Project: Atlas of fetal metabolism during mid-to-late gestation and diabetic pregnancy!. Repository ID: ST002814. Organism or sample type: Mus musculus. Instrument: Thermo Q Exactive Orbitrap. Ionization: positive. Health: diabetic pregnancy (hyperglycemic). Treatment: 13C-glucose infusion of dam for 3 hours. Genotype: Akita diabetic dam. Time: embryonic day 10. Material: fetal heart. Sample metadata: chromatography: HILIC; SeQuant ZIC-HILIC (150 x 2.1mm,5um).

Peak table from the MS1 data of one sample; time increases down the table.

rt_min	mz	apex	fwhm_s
12.83	129.0912	3.5e3	45
12.88	320.9688	1.5e4	181
12.88	318.9385	1.2e4	163
12.88	144.1132	5.4e3	17
12.88	92.0712	4.3e3	84
12.88	187.1329	4.3e3	56
12.88	127.0756	3.3e3	21
12.94	212.0533	1.2e4	114
12.94	211.1169	9.3e3	24
12.94	243.9364	6.2e3	87
12.94	190.1319	6.0e3	24
12.94	286.2012	4.2e3	98
12.94	171.1206	3.9e3	140
13.00	319.9726	4.4e3	80
13.00	193.0018	3.4e3	24
13.06	145.1085	1.9e4	28
13.06	185.1539	4.3e3	118
13.12	120.1022	1.3e4	159
13.18	212.0147	2.9e4	69
13.18	336.9150	7.3e3	14
13.18	226.1595	3.7e3	21
13.23	142.0519	7.1e3	167
13.23	118.1007	4.6e3	81
13.30	102.1282	4.1e3	25
13.30	171.1730	4.0e3	21
13.30	397.9152	3.7e3	39
13.35	212.0599	3.1e4	35
13.41	343.9496	4.1e3	70
13.41	227.2004	3.7e3	46
13.41	328.9779	3.5e3	21
13.47	212.0752	8.6e3	87
13.47	319.9356	6.4e3	125
13.53	134.1177	3.1e3	36
13.59	262.9434	7.2e3	111
13.59	434.0387	5.0e3	102
13.59	212.1394	4.5e3	18
13.59	118.1206	4.3e3	77
13.59	212.0699	4.1e3	31
13.59	264.1591	3.8e3	42
13.59	416.0277	3.6e3	60
13.59	323.9099	3.6e3	64
13.65	212.1223	5.3e3	88
13.65	363.9238	4.4e3	104
13.65	268.1038	3.8e3	63
13.71	218.9843	8.9e3	170
13.71	225.0204	5.6e3	122
13.77	141.0510	5.8e4	298
13.77	137.9805	5.8e3	180
13.77	156.9907	5.1e3	80
13.77	240.1707	3.7e3	29
13.77	202.0687	3.7e3	28
13.77	103.0871	3.3e3	39
13.77	139.0755	3.3e3	39
13.83	240.9980	7.2e3	167
13.83	401.8873	3.8e3	39
13.83	242.9995	3.7e3	70
13.88	187.1442	4.2e3	56
13.88	225.1231	3.6e3	56
13.94	257.9327	2.3e5	28
13.94	284.8701	3.1e4	28
13.94	360.9061	1.2e4	24
13.94	321.9134	7.3e3	190
13.94	278.8620	6.2e3	21
13.94	320.9278	6.1e3	24
13.94	344.9284	5.9e3	21
13.94	325.8843	4.6e3	17
13.94	473.9762	4.2e3	14
13.94	119.0859	3.8e3	94
14.00	274.9593	7.3e4	28
14.00	262.8882	7.1e4	28
14.00	279.9147	4.0e4	28
14.00	306.8519	9.1e3	31
14.00	300.8438	7.8e3	21
14.00	325.8964	7.4e3	24
14.00	303.9028	7.1e3	100
14.00	469.0208	6.5e3	21
14.00	382.8879	4.4e3	17
14.06	212.9858	6.1e3	150
14.06	366.9102	5.0e3	17
14.06	155.9819	4.8e3	105
14.06	214.1801	4.1e3	133
14.06	129.0912	4.1e3	66
14.06	316.2845	3.3e3	60
14.12	400.8955	1.0e4	17
14.12	213.1236	4.1e3	39
14.12	298.2741	3.8e3	35
14.12	83.0610	3.7e3	63
14.17	337.8989	1.4e5	25
14.17	354.9255	9.5e4	25
14.17	258.1197	8.3e4	42
14.17	342.8544	3.9e4	25
14.17	359.8809	3.5e4	25
14.17	364.8363	2.8e4	25
14.17	284.1968	1.9e4	132
14.17	386.8180	9.0e3	25
14.17	416.8726	8.6e3	21
14.17	212.1118	6.9e3	111
14.17	405.8504	6.9e3	21
14.17	399.8460	6.4e3	17
14.17	268.1905	4.3e3	88
14.17	462.8542	4.2e3	14
14.17	197.1536	3.6e3	56
14.23	257.1532	3.3e4	121
14.23	212.1786	2.5e4	39
14.23	102.1282	5.1e3	97
14.23	375.9253	4.3e3	45
14.29	274.0569	1.7e4	154
14.29	212.1171	1.1e4	38
14.29	212.0752	1.0e4	45
14.29	153.9579	5.8e3	163
14.29	325.9605	4.2e3	56
14.29	243.9363	3.8e3	25
14.35	212.1373	1.1e4	24
14.35	221.0171	7.6e3	125
14.35	275.9781	5.2e3	105
14.35	256.9758	4.7e3	84
14.35	203.9937	3.9e3	56
14.41	269.0044	6.6e3	115
14.41	260.9973	5.6e3	83
14.41	112.0510	3.9e3	35
14.47	116.0023	7.8e3	285
14.47	277.9573	7.5e3	118
14.47	100.0248	6.5e3	278
14.47	257.9674	6.4e3	108
14.47	437.9249	5.0e3	69
14.47	113.0714	4.7e3	112
14.47	156.9907	4.2e3	17
14.47	328.9782	3.8e3	24
14.47	344.2274	3.7e3	38
14.47	154.0864	3.6e3	28
14.52	198.0011	2.6e4	150
14.52	250.9942	2.0e4	108
14.52	274.9938	1.9e4	118
14.52	251.9781	1.5e4	115
14.52	217.9501	8.7e3	136
14.52	313.0001	6.4e3	146
14.52	280.9838	6.3e3	115
14.52	284.9880	6.2e3	156
14.52	223.9802	4.6e3	84
14.52	216.1960	3.9e3	25
14.52	267.9766	3.6e3	55
14.58	351.9373	1.9e4	104
14.58	370.9818	9.0e3	108
14.58	201.9730	5.7e3	143
14.58	379.9007	4.9e3	129
14.58	143.1544	4.1e3	105
14.58	199.9800	4.0e3	35
14.58	262.9439	4.0e3	24
14.58	118.0507	3.2e3	24
14.64	346.9818	1.7e4	101
14.64	294.0251	9.0e3	108
14.64	453.9027	6.7e3	80
14.64	419.9152	4.7e3	52
14.69	212.1301	3.1e4	108
14.69	212.1752	2.6e4	48
14.69	434.8919	2.2e4	28
14.69	304.9368	1.2e4	147
14.69	216.0481	9.9e3	147
14.69	417.8652	9.3e3	21
14.69	373.9449	8.7e3	98
14.69	497.8881	6.1e3	14
14.69	256.9834	4.9e3	84
14.75	197.0170	4.2e4	143
14.75	290.0345	1.9e4	125
14.75	375.9374	1.4e4	101
14.75	378.9006	1.2e4	111
14.75	174.0011	1.2e4	122
14.75	240.0480	1.2e4	143
14.75	233.9677	1.0e4	115
14.75	247.9829	7.1e3	104
14.75	439.8479	6.6e3	17
14.75	403.9379	5.8e3	90
14.75	223.9861	5.7e3	140
14.75	311.9448	5.6e3	87
14.75	212.0747	5.3e3	21
14.75	187.1329	4.2e3	66
14.75	450.0107	4.1e3	24
14.81	239.9642	1.3e4	125
14.81	173.0171	9.7e3	129
14.81	316.9911	5.1e3	90
14.81	335.9067	4.2e3	24
14.81	206.1392	3.9e3	105
14.87	158.1653	9.2e4	59
14.87	212.0911	5.6e4	31
14.87	123.0074	6.6e3	154
14.87	237.0013	5.0e3	101
14.87	437.8993	4.4e3	31
14.92	116.0822	6.6e4	38
14.92	297.9601	2.5e4	114
14.92	195.9743	9.9e3	143
14.92	218.9362	4.7e3	122
14.92	112.0761	3.9e3	45
14.92	124.0439	3.5e3	14
14.98	137.9840	6.4e4	194
14.98	212.0603	2.9e4	62
14.98	212.0142	2.3e4	59
14.98	274.9440	1.4e4	111
14.98	300.9228	8.4e3	87
14.98	340.0290	6.9e3	111
14.98	239.9324	6.5e3	76
